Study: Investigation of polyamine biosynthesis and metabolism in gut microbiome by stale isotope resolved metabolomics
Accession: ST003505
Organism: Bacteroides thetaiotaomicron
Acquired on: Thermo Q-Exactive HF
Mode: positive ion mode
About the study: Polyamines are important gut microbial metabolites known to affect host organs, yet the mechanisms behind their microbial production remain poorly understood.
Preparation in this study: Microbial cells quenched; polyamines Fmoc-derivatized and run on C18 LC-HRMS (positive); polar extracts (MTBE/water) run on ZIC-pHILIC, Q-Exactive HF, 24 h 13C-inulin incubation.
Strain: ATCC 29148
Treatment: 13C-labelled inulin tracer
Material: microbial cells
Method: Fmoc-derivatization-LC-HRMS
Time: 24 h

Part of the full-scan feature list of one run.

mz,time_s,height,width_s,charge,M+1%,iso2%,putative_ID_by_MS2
261.1388,598,8.7e6,9,1,21,-,
98.5125,603,7.9e6,17,-,-,-,
99.5316,606,9.0e6,20,-,-,-,
540.4258,608,6.2e7,9,1,34,7,
439.3571,613,8.8e7,9,1,33,6,
458.3710,613,4.4e7,9,-,-,-,
421.3464,613,2.1e7,10,1,31,5,
318.7061,613,1.5e7,12,2,41,-,
99.5316,613,1.0e7,32,-,-,-,
457.3675,616,1.4e8,9,-,-,-,
459.3740,616,8.1e6,9,1,12,-,
328.1366,620,1.6e7,9,1,20,5,C19H22NO2S+
90.5264,626,1.1e7,32,-,-,-,
98.5125,627,8.5e6,19,-,-,-,
121.0650,631,8.2e6,15,-,-,-,C8H9O+
383.1754,634,4.6e7,9,1,26,4,C25H23N2O2+
205.0973,634,8.6e6,9,1,14,-,C11H13N2O2+
144.0809,635,1.6e7,9,1,11,1,
98.5125,639,9.2e6,13,-,-,-,
116.0709,641,1.1e7,7,1,6,-,
99.5316,641,7.2e6,4,-,-,-,
90.5264,642,9.4e6,4,-,-,-,
98.5125,643,9.2e6,3,-,-,-,
102.0343,643,8.8e6,28,-,-,-,
90.5264,645,8.9e6,4,-,-,-,
118.0865,646,7.3e6,12,1,6,-,C5H12NO2+
90.5264,649,8.2e6,4,-,-,-,
121.0650,650,1.1e7,7,-,-,-,C8H9O+
98.5125,652,9.0e6,10,-,-,-,
563.2541,655,3.7e7,11,1,40,8,
585.2360,657,8.3e6,9,1,43,9,
632.3117,659,7.2e6,11,1,48,19,
591.2487,662,5.0e7,10,1,42,11,
179.0855,662,4.6e8,8,1,16,1,
105.0702,662,3.1e8,8,1,10,-,
166.0863,662,2.8e8,8,1,10,-,
178.0778,662,1.5e7,8,1,18,8,
103.0546,662,1.4e7,4,1,8,4,
363.1379,662,9.6e6,17,1,15,-,
687.3213,663,7.7e7,6,1,46,13,
344.1644,664,1.3e8,8,1,26,-,C23H22NO2+
600.2127,664,7.9e7,7,1,40,9,
366.1465,665,6.1e7,11,1,25,3,
118.0654,665,2.4e7,6,-,-,-,
382.1203,665,1.4e7,13,1,25,-,
212.0727,665,1.1e7,21,-,-,-,
144.9822,665,7.9e6,57,-,-,-,
427.1653,665,1.1e7,3,1,26,-,
118.0655,666,1.4e7,3,-,-,-,
118.0654,668,9.8e6,5,-,-,-,
132.1021,681,2.0e7,8,1,6,-,C6H14NO2+
568.4574,683,4.9e7,9,1,37,8,
121.0650,685,3.7e7,3,1,9,-,C8H9O+
427.1654,685,3.1e7,3,1,28,5,
182.0813,685,2.1e7,5,1,9,-,
360.1594,685,1.1e7,3,1,25,4,
358.3679,685,1.1e7,3,1,23,-,
338.1387,685,8.2e6,3,1,21,-,C20H20NO4+
149.0234,689,1.4e8,3,-,-,-,
130.0864,691,9.3e6,4,1,6,-,C6H12NO2+
359.2944,692,1.1e7,10,1,28,4,C24H39O2+
149.0233,692,2.6e8,3,-,-,-,
279.1591,692,1.5e8,8,1,18,2,
205.0860,692,4.7e7,8,1,13,1,
121.0650,693,1.7e7,5,-,-,-,C8H9O+
149.0234,694,2.8e8,3,1,9,1,
301.1411,694,2.4e7,8,1,17,2,
115.0869,702,3.2e7,15,1,6,-,C5H11N2O+
536.2529,704,7.5e6,15,-,-,-,
534.2465,705,2.3e8,15,-,-,-,
179.0855,706,1.1e8,17,1,15,-,
337.1545,706,5.4e7,15,1,21,3,
311.1753,706,4.8e7,15,1,21,2,
533.2430,707,6.1e8,15,-,-,-,C34H33N2O4+
535.2496,707,4.8e7,15,-,-,-,
178.0777,707,1.3e7,14,1,9,2,
556.2234,708,1.0e8,9,1,37,8,
555.2254,708,2.5e7,18,-,-,-,
571.1992,708,7.8e6,18,1,37,12,
121.0650,714,8.9e6,2,1,7,-,C8H9O+
129.1024,720,2.1e7,16,1,7,-,C6H13N2O+
547.2585,721,7.3e8,18,1,39,9,
351.1702,721,2.3e7,18,1,24,3,
325.1910,723,4.2e7,17,1,22,3,C20H25N2O2+
423.3620,731,2.7e7,11,1,33,6,
441.3727,732,6.4e7,11,1,32,5,C30H49O2+
129.1024,733,1.1e7,4,-,-,-,
403.2327,737,6.7e7,8,1,23,4,
129.1024,737,9.2e6,8,-,-,-,C6H13N2O+
329.1595,737,1.3e7,8,1,17,3,C16H25O7+
124.0871,737,7.3e6,2,-,-,-,C6H10N3+
569.2410,738,3.3e7,31,1,38,8,
425.2146,738,1.6e7,7,1,25,4,
533.2436,742,1.9e7,30,1,37,9,C34H33N2O4+
336.3261,745,2.8e7,10,1,22,2,C22H42NO+
485.2899,745,1.6e7,9,1,30,6,C29H41O6+
228.1959,749,7.3e6,13,1,15,-,C13H26NO2+
280.2635,751,4.1e7,9,1,20,-,C18H34NO+
399.3106,756,1.7e7,8,1,25,4,
357.2999,756,1.4e7,9,1,23,4,C21H41O4+
439.3571,756,1.1e7,9,1,33,-,
251.0468,761,1.3e7,9,1,12,-,
352.3212,769,1.3e7,14,1,24,-,
121.0651,772,7.2e6,10,1,8,-,C8H9O+
599.2542,774,1.4e7,12,1,42,9,
582.2277,774,8.9e6,12,1,41,10,
256.2634,800,1.8e8,10,1,17,2,C16H34NO+
283.2632,800,1.2e7,11,1,19,3,
637.3053,802,2.6e7,9,1,38,-,
83.0609,817,9.5e6,5,1,4,-,
124.0871,819,2.0e7,2,1,6,-,C6H10N3+
563.5511,820,1.0e7,8,1,36,9,
282.2790,822,4.1e8,12,1,20,2,
481.3137,822,3.3e7,11,1,28,4,
381.3000,822,1.7e7,10,-,-,-,
441.3212,822,1.3e7,10,1,28,7,
331.2843,823,4.5e7,11,1,21,3,
313.2737,823,3.7e7,11,1,21,3,
391.2842,823,1.3e7,17,1,27,6,
124.0871,832,9.3e6,6,-,-,-,C6H10N3+
124.0871,837,8.0e6,11,-,-,-,C6H10N3+
389.1536,841,1.1e7,9,-,-,-,
812.3691,841,1.1e7,11,1,59,22,
124.0871,849,9.0e6,4,-,-,-,C6H10N3+
226.1802,863,5.5e7,11,1,14,1,C13H24NO2+
228.1959,863,2.6e7,10,1,14,1,
208.1697,863,1.3e7,11,1,12,-,C13H22NO+
209.1537,863,1.2e7,11,1,13,-,C13H21O2+
244.1908,863,9.8e6,11,1,14,-,C13H26NO3+
408.3085,863,8.6e6,11,-,-,-,
198.1854,863,7.6e6,11,1,13,-,
191.1431,863,7.5e6,11,1,14,2,
173.1326,863,7.2e6,11,-,-,-,C13H17+
83.0610,866,7.4e6,9,-,-,-,
124.0871,880,1.3e7,13,1,6,-,C6H10N3+
83.0610,881,9.8e6,3,-,-,-,
83.0610,884,7.7e6,2,-,-,-,
228.1959,884,7.3e7,10,1,14,1,C13H26NO2+
226.1802,884,5.9e7,10,1,14,1,
244.1908,884,4.7e7,10,1,15,1,C13H26NO3+
208.1697,884,1.3e7,9,1,14,-,C13H22NO+
209.1537,884,1.3e7,10,1,14,1,C13H21O2+
198.1853,884,1.0e7,10,1,14,-,
191.1431,884,8.5e6,9,1,12,-,C13H19O+
173.1326,884,7.9e6,10,1,14,-,C13H17+
408.3084,885,1.6e7,8,1,24,4,
83.0610,886,9.6e6,2,-,-,-,
334.3104,888,1.8e7,18,-,-,-,C22H40NO+
124.0871,891,1.6e7,5,1,7,-,
83.0610,893,9.7e6,5,-,-,-,
547.2592,894,1.3e7,20,1,38,-,
338.3417,895,3.2e7,13,1,24,3,C22H43NO [M+H]+
384.3472,895,2.3e7,12,1,28,4,
124.0871,896,1.2e7,4,-,-,-,
352.3394,898,3.7e7,24,1,26,2,
406.3292,898,1.5e7,12,1,25,3,C23H45NNaO3+
124.0871,905,9.4e6,5,-,-,-,C6H10N3+
83.0610,905,9.3e6,13,-,-,-,
124.0871,910,1.3e7,4,-,-,-,
111.0205,929,8.2e6,7,-,-,-,
83.0610,934,1.6e7,5,-,-,-,
284.2946,935,1.8e8,13,1,20,2,
124.0871,940,1.6e7,4,-,-,-,C6H10N3+
83.0610,946,1.6e7,8,-,-,-,
124.0871,946,1.4e7,4,-,-,-,C6H10N3+
111.0205,946,9.8e6,16,-,-,-,
310.3102,948,1.4e8,13,1,22,2,
124.0871,949,1.0e7,3,-,-,-,C6H10N3+
111.0205,954,8.5e6,5,-,-,-,
111.0206,959,8.9e6,8,-,-,-,
359.3156,960,2.0e7,15,-,-,-,MG 18:0; C21H42O4 [M+H]+
341.3051,960,1.3e7,14,-,-,-,
83.0610,962,2.0e7,4,1,4,-,
124.0871,962,1.5e7,15,-,-,-,C6H10N3+
111.0206,974,8.4e6,49,-,-,-,
336.3259,983,7.4e7,14,1,25,3,C22H42NO+
124.0871,985,8.8e6,4,-,-,-,C6H10N3+
124.0871,990,1.0e7,3,-,-,-,C6H10N3+
83.0610,990,7.4e6,3,-,-,-,
82.5376,995,1.1e7,3,-,-,-,
90.5263,995,7.4e6,2,-,-,-,
90.5264,997,2.5e7,2,-,-,-,
125.9864,999,3.1e7,3,-,-,-,
82.5377,1001,3.0e7,7,1,2,-,
94.0456,1001,2.9e7,10,1,1,-,
81.5212,1001,2.1e7,4,-,-,-,
125.9864,1002,5.9e7,3,-,-,-,
102.0342,1003,1.5e8,5,-,-,-,
123.0406,1003,2.4e7,14,1,4,15,
97.9918,1003,1.9e7,4,-,-,-,
91.0280,1003,1.1e7,5,-,-,-,
111.0394,1004,7.1e7,14,1,0,3,
102.5359,1004,1.5e7,9,-,-,-,
185.0235,1004,1.4e7,13,-,-,-,
151.0353,1004,1.1e7,12,1,13,14,
81.5212,1005,3.6e7,3,-,-,-,
82.5377,1005,2.9e7,9,1,1,-,
91.0280,1005,1.5e7,5,-,-,-,
100.0332,1005,7.6e6,15,-,-,-,
125.9864,1006,1.0e8,9,1,3,-,
